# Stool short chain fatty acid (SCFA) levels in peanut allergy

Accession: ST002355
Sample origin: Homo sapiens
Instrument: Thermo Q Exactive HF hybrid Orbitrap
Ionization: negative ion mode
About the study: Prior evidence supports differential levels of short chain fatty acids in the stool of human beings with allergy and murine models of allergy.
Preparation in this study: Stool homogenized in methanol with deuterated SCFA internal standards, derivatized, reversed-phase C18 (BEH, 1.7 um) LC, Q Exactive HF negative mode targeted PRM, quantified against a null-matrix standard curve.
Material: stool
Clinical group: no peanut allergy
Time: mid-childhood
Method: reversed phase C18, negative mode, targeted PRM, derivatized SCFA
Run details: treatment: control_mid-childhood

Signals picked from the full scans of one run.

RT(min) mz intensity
7.33 297.1345 6.2e3
7.33 462.8796 5.5e3
7.33 364.9669 5.2e3
7.33 191.1072 5.0e3
7.33 310.1571 2.0e4
7.33 329.0742 1.4e4
7.33 179.0455 8.6e3
7.33 239.9348 5.3e3
7.33 295.9054 5.2e3
7.34 293.8850 1.5e4
7.34 182.9210 7.1e3
7.34 362.9691 6.9e3
7.34 213.1129 5.4e3
7.34 200.9400 5.2e3
7.34 204.9563 5.1e3
7.34 387.8759 6.0e3
7.34 311.0962 5.6e3
7.34 172.8295 5.0e3
7.35 397.1305 8.7e3
7.35 302.0551 7.6e3
7.35 298.0180 1.0e4
7.35 310.1047 8.8e3
7.35 437.8489 7.0e3
7.35 171.8311 6.8e3
7.35 190.0139 6.2e3
7.35 181.9313 6.0e3
7.36 323.0400 1.5e4
7.36 329.8387 6.6e3
7.36 365.8895 6.0e3
7.36 246.0285 5.5e3
7.36 226.9004 5.1e3
7.37 420.2146 1.0e4
7.37 203.1476 7.5e3
7.37 385.8803 5.8e3
7.38 201.0764 5.5e3
7.38 180.9297 8.4e3
7.38 229.1444 7.9e3
7.38 293.1258 6.2e3
7.39 174.9143 1.3e4
7.39 162.8383 8.5e3
7.39 362.1726 6.3e3
7.39 162.9117 6.0e3
7.39 235.8616 8.9e3
7.39 226.8997 5.0e3
7.40 395.0330 7.5e3
7.40 411.8551 5.6e3
7.40 387.8761 5.8e3
7.40 216.8984 5.2e3
7.41 241.1081 5.2e3
7.41 204.9019 5.1e3
7.42 364.1322 1.3e4
7.43 393.0355 1.1e4
7.43 300.0994 6.7e3
7.43 233.0678 6.3e3
7.43 385.9393 5.9e3
7.43 219.8452 5.1e3
7.43 200.1287 5.1e3
7.43 197.9226 2.0e4
7.43 180.9298 8.4e3
7.43 189.8701 5.6e3
7.43 174.9144 1.3e4
7.43 235.8619 8.1e3
7.43 356.8309 6.3e3
7.43 160.9144 5.9e3
7.43 321.0780 5.5e3
7.44 340.0223 7.4e3
7.44 245.1394 7.1e3
7.44 285.1168 6.9e3
7.44 343.8939 6.1e3
7.45 293.1258 9.1e3
7.45 156.0657 5.4e3
7.47 171.8313 7.6e3
7.47 310.1048 5.3e3
7.47 389.8919 5.8e3
7.48 224.0675 2.2e4
7.48 209.8334 1.7e4
7.48 170.8325 9.1e3
7.48 180.9293 8.1e3
7.48 316.8750 5.8e3
7.48 287.0637 5.7e3
7.48 153.9324 5.3e3
7.48 362.8760 1.1e4
7.48 245.1030 7.3e3
7.48 171.8312 7.3e3
7.48 325.0979 5.1e3
7.49 169.0499 6.2e3
7.49 328.1169 5.6e3
7.49 202.9179 5.4e3
7.50 389.1799 7.6e3
7.50 174.9154 8.9e3
7.50 180.9304 6.1e3
7.50 263.8895 5.9e3
7.50 235.8633 5.7e3
7.51 328.0612 7.8e3
7.51 171.8311 6.7e3
7.51 163.0392 5.2e3
7.52 179.0343 9.8e3
7.52 235.8615 9.0e3
7.52 356.8310 6.6e3
7.52 202.9605 5.6e3
7.52 181.9313 5.1e3
7.52 174.9135 1.4e4
7.52 229.8741 1.2e4
7.52 462.8797 5.2e3
7.52 227.1287 5.1e3
7.53 365.1609 8.2e3
7.53 193.9262 5.6e3
7.53 358.8613 5.5e3
7.53 333.8987 1.0e4
7.53 168.9482 7.7e3
7.53 468.8972 5.6e3
7.53 464.8790 5.5e3
7.53 393.1723 5.1e3
7.53 371.1538 5.6e3
7.54 295.9055 6.7e3
7.54 212.0976 5.5e3
7.54 187.8882 5.3e3
7.54 164.8948 5.2e3
7.54 283.1012 1.1e4
7.55 411.8940 6.9e3
7.55 306.9378 5.2e3
7.55 294.0736 5.5e3
7.55 209.0791 5.3e3
7.56 160.9146 7.3e3
7.56 171.8312 7.1e3
7.56 392.8700 6.1e3
7.56 322.0603 5.2e3
7.56 349.0794 7.2e3
7.56 174.9145 1.4e4
7.56 235.8619 9.3e3
7.56 180.9296 7.6e3
7.56 217.1079 6.8e3
7.57 167.8359 2.2e4
7.57 169.8329 1.8e4
7.57 236.9363 5.2e3
7.58 445.1231 1.8e4
7.58 266.9102 6.4e3
7.58 296.9485 5.3e3
7.58 242.8746 5.3e3
7.58 171.8312 6.4e3
7.58 345.9020 6.2e3
7.58 155.0705 5.8e3
7.58 255.0334 5.7e3
7.58 291.8748 5.5e3
7.58 187.8730 8.7e3
7.58 203.1476 8.2e3
7.58 267.8871 5.9e3
7.58 154.9457 5.2e3
7.59 391.8972 6.7e3
7.60 180.9300 7.5e3
7.60 285.0805 6.5e3
7.61 174.9146 1.3e4
7.61 235.8625 8.3e3
7.61 389.8920 5.6e3
7.61 376.1678 8.8e3
7.61 171.8313 8.6e3
7.61 313.1119 8.1e3
7.61 292.8706 6.0e3
7.61 468.8972 5.6e3
7.61 314.9242 5.4e3
7.62 207.0507 5.4e3
7.62 312.9357 5.2e3
7.62 181.9313 5.1e3
7.62 259.1189 1.4e4
7.63 174.9968 1.3e4
7.63 193.9317 5.1e3
7.64 196.8943 5.2e3
7.65 182.9879 1.4e4
7.65 180.9293 8.3e3
7.65 468.8972 5.1e3
7.65 237.9244 5.0e3
7.66 201.0764 5.9e3
7.66 312.9356 5.2e3
7.66 221.0759 6.5e3
7.66 187.0137 5.9e3
7.66 322.8933 5.9e3
7.67 235.9920 8.4e3
7.67 171.8312 8.0e3
7.67 430.8612 5.3e3
7.67 171.1019 1.4e4
7.67 189.8701 6.4e3
7.69 385.9393 5.3e3
7.69 464.8790 6.4e3
7.69 488.8291 5.6e3
7.69 182.8960 5.4e3
7.70 174.9141 1.4e4
7.70 235.8616 9.2e3
7.70 396.8823 5.2e3
7.70 398.8870 6.3e3
7.71 289.0932 1.1e4
7.71 228.9939 1.1e4
7.71 387.1150 5.8e3
7.71 317.8924 8.3e3
7.72 242.8750 7.7e3
7.72 236.0960 6.3e3
7.72 168.9195 6.1e3
7.72 170.8702 5.6e3
7.72 188.8871 5.4e3
7.72 212.0197 5.4e3
7.73 165.8936 8.9e3
